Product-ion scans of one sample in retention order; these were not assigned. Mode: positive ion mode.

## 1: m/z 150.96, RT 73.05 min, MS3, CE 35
big peaks at m/z 124.9378, 107.0801.

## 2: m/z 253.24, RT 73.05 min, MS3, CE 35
big peaks at m/z 238.1867.

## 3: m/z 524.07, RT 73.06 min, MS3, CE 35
big peaks at m/z 398.2302.
mid-size peaks at m/z 398.8451.
small peaks at m/z 418.5511.

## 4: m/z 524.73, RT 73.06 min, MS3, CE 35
big peaks at m/z 398.3223.
small peaks at m/z 418.2700.

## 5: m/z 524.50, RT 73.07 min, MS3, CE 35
big peaks at m/z 398.5078.
small peaks at m/z 399.3148.

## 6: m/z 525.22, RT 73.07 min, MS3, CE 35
big peaks at m/z 398.5629.
mid-size peaks at m/z 399.3273.
small peaks at m/z 408.4205, 418.8235, 406.9211.

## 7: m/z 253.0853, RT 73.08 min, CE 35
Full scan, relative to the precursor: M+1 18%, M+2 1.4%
big peaks at m/z 151.0442.
mid-size peaks at m/z 225.1713, 238.1308, 151.9820, 185.1285, 167.0840.
small peaks at m/z 154.0078, 128.9113, 169.0137, 152.8444, 179.1819, 193.8999, 168.2134.

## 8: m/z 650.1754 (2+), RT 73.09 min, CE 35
big peaks at m/z 524.8066, 524.1927.

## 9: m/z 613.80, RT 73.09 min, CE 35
big peaks at m/z 487.2321, 610.9580, 596.0880, 567.3535, 315.3536.
mid-size peaks at m/z 297.3488, 372.9795, 499.3840, 361.1114, 553.8204, 595.3848.

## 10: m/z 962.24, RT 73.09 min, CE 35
big peaks at m/z 837.3000, 739.6070, 934.6104, 902.6451, 709.2610.
mid-size peaks at m/z 771.7477, 446.5230, 456.9526.

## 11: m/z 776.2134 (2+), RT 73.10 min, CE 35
big peaks at m/z 524.7707, 758.9327, 508.0952, 506.9219, 656.7775, 1200.7689, 417.2585, 633.5865, 548.0466, 1552.9232.
mid-size peaks at m/z 526.0690, 651.8032, 411.8703.

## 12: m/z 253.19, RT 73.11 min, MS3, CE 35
big peaks at m/z 151.0031.

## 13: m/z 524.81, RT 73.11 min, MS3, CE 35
big peaks at m/z 398.5319.
mid-size peaks at m/z 399.2881.
small peaks at m/z 418.5767.

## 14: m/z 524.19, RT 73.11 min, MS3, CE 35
big peaks at m/z 398.5256.
small peaks at m/z 418.4141.

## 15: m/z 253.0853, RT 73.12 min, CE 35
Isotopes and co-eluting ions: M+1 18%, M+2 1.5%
big peaks at m/z 151.0664.
mid-size peaks at m/z 237.9681, 225.2148, 169.0478, 129.0181.
small peaks at m/z 102.9720, 194.0177, 225.9502.

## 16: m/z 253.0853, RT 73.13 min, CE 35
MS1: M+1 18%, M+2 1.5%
big peaks at m/z 150.9528, 152.0489, 238.1094.
mid-size peaks at m/z 225.2690, 239.2892, 226.2283, 128.9878, 197.0963, 166.8729.
small peaks at m/z 171.1189, 198.0716.

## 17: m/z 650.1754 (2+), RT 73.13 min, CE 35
big peaks at m/z 524.5048.
mid-size peaks at m/z 525.1846.

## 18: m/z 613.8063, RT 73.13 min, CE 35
big peaks at m/z 361.1031, 596.0289, 567.3506, 362.2991, 563.2221.
mid-size peaks at m/z 568.2169, 595.1904, 343.8359, 333.8715.
small peaks at m/z 251.0432.

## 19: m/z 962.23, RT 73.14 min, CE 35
big peaks at m/z 377.2960, 830.1461.
mid-size peaks at m/z 871.0519, 560.1194.

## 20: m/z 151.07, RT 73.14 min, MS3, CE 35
big peaks at m/z 123.2395.

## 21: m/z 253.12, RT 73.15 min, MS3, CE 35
big peaks at m/z 187.5551, 174.9715.

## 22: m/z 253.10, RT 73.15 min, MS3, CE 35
big peaks at m/z 151.0575.
mid-size peaks at m/z 238.1559.
small peaks at m/z 225.1737, 122.9642, 166.1349, 179.0987.

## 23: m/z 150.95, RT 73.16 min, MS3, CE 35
big peaks at m/z 107.0216, 132.9814, 123.1455.

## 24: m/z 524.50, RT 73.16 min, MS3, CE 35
big peaks at m/z 398.4906.
small peaks at m/z 399.2638, 418.6964, 406.9481.

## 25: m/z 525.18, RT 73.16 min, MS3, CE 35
big peaks at m/z 398.5680.
mid-size peaks at m/z 399.3420.
small peaks at m/z 412.6890, 418.7794.

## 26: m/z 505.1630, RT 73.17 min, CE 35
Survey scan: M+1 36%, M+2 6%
big peaks at m/z 253.1256.

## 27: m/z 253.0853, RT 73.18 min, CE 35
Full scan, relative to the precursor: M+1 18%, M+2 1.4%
big peaks at m/z 150.9633, 238.1495.
mid-size peaks at m/z 151.9471, 225.1057, 239.1565, 197.1387, 226.1924.
small peaks at m/z 167.1808, 184.9034, 128.9615, 153.1017.

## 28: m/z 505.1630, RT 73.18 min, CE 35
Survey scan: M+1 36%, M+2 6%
big peaks at m/z 253.1029, 254.1506.
small peaks at m/z 400.3247, 210.0009, 331.2514.

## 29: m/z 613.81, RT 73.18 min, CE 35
big peaks at m/z 361.0952, 596.1072, 608.7790, 595.2245, 362.3052, 254.2205, 567.7541, 593.4161, 344.1495.
mid-size peaks at m/z 552.0230, 487.0287, 495.3110.

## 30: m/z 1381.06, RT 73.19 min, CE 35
big peaks at m/z 706.4598, 1057.0620, 804.4619, 1187.2344.

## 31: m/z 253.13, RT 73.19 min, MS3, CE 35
big peaks at m/z 150.9209, 197.2838, 225.2252.

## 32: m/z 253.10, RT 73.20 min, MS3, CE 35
big peaks at m/z 151.0228, 225.3798.
mid-size peaks at m/z 129.1140, 238.1169, 197.1243, 107.0253, 178.9888.
small peaks at m/z 206.9241.

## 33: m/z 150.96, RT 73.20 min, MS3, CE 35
big peaks at m/z 106.8209, 95.1392.
mid-size peaks at m/z 123.0565.

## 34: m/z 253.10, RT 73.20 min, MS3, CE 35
big peaks at m/z 151.0966, 179.1174, 152.0381.

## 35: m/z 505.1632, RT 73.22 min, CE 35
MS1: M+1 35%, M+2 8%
big peaks at m/z 253.1490.

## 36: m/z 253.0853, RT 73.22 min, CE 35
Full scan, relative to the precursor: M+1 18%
big peaks at m/z 151.0013, 152.0397.
mid-size peaks at m/z 238.1684, 239.0945, 197.1460, 129.0062, 225.0483, 226.1423.
small peaks at m/z 129.9348, 240.1989, 122.9943.

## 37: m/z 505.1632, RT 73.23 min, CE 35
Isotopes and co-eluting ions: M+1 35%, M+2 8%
big peaks at m/z 253.1430, 254.1519.
small peaks at m/z 489.7981, 426.3742.

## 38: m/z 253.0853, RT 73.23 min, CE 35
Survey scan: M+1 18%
big peaks at m/z 151.9562, 150.9583, 152.9879, 239.2042.
mid-size peaks at m/z 226.0822, 198.0629, 180.1201, 227.0949, 129.0214, 129.9728, 183.0552, 208.1444, 240.1951, 210.8365.

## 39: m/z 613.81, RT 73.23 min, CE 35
big peaks at m/z 361.0130, 596.2186, 344.1270, 253.0529, 594.6965, 342.8989, 586.4465, 570.9911, 555.4615.
mid-size peaks at m/z 568.1628, 333.9150, 394.2530, 315.1122, 450.9708.

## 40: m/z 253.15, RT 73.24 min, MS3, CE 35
big peaks at m/z 151.0686, 238.2747.
mid-size peaks at m/z 184.8450.

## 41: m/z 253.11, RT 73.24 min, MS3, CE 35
big peaks at m/z 151.0471, 128.8854, 183.0690.
mid-size peaks at m/z 238.1853, 190.9277.

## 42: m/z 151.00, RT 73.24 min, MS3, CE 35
big peaks at m/z 78.9824, 106.9715.
mid-size peaks at m/z 95.1595.

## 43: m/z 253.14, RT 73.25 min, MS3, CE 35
big peaks at m/z 151.0124, 224.9178, 141.0891.

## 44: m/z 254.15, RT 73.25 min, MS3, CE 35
big peaks at m/z 151.0696, 168.1001.

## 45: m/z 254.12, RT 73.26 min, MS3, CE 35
big peaks at m/z 150.9654, 254.1213, 151.9858, 169.9441.
mid-size peaks at m/z 226.4364, 166.1823, 252.1185, 103.1324, 128.7153, 130.1718.
small peaks at m/z 141.9430.

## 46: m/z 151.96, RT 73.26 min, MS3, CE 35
big peaks at m/z 77.0389, 108.1333.

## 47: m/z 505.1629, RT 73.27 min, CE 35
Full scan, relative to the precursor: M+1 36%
big peaks at m/z 253.1385.

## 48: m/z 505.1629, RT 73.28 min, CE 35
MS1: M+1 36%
big peaks at m/z 253.1656, 254.1027.
small peaks at m/z 386.2668, 470.2769, 451.7520, 416.3792, 414.2853, 487.7182.

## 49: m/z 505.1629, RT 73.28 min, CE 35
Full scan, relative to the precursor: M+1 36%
big peaks at m/z 253.0876, 254.2300, 255.1578, 489.2379, 463.1277, 461.3633.
mid-size peaks at m/z 435.9203, 228.8825, 450.7547, 316.8403, 435.1789, 447.2539, 383.9505, 382.3347.

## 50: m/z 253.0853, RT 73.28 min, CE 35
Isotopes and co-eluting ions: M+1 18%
big peaks at m/z 151.9529, 151.0006, 239.0959, 226.1650, 153.0410.
mid-size peaks at m/z 240.1790, 198.1241, 130.0662, 227.2186.
small peaks at m/z 122.8833, 168.0383, 102.9256, 183.0849, 104.0732.

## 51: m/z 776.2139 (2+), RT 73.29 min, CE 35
big peaks at m/z 275.9276, 524.7402, 509.6315, 743.0809, 1024.6138, 759.7790.
mid-size peaks at m/z 207.5364, 1122.9385, 1552.6398.

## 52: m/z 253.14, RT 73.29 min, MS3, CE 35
big peaks at m/z 150.9940, 238.1009.
mid-size peaks at m/z 171.1650, 210.0349, 182.1356, 217.3040, 156.8272, 154.0115.

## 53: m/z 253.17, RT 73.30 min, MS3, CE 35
big peaks at m/z 198.0802, 197.1775, 150.8494.

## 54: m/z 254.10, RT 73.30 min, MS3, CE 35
big peaks at m/z 151.0549, 239.1865, 151.9283, 152.9991.
mid-size peaks at m/z 226.0779, 198.0461, 252.2241, 185.0392, 186.1729, 223.9934.
small peaks at m/z 130.1670, 107.9335, 169.8912, 195.0425.

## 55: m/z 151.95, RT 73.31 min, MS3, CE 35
big peaks at m/z 108.1179, 95.0294.

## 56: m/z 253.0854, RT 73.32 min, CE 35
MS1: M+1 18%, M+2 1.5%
big peaks at m/z 151.0662, 152.0139, 239.2403, 240.2322.
mid-size peaks at m/z 152.9951, 226.0637, 198.1293, 227.1577, 129.0196, 130.0433, 148.0828, 168.1460, 237.1418.
small peaks at m/z 210.8277.

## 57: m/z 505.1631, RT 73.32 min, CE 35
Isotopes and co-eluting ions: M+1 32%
big peaks at m/z 253.2197, 254.1525, 471.4393, 255.1418.
mid-size peaks at m/z 434.8340, 492.2945, 384.2506, 341.1641, 184.0762, 463.3391, 491.3620.

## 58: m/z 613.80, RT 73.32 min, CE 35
big peaks at m/z 361.1359, 362.0550, 596.1935, 567.5891, 595.2722, 306.1141, 253.2003, 344.1823.
mid-size peaks at m/z 469.1446, 400.3231, 584.9099, 585.7828, 514.6862, 357.3549.

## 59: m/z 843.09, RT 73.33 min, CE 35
big peaks at m/z 689.6819, 590.2001, 671.5635, 702.7206, 589.2203, 282.0296, 484.3569, 660.7070.
mid-size peaks at m/z 522.2631, 486.1166.

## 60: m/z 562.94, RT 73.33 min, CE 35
big peaks at m/z 393.3751, 311.1431, 386.2407, 377.1600, 501.1818, 527.1302, 490.8922.
mid-size peaks at m/z 253.2841.

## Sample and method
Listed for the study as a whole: food metagenome, blank sample
Instrument: LTQ-FT (Thermo Fisher Scientific)
Sample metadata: organism: food metagenome; food: Liquid milk
Dataset: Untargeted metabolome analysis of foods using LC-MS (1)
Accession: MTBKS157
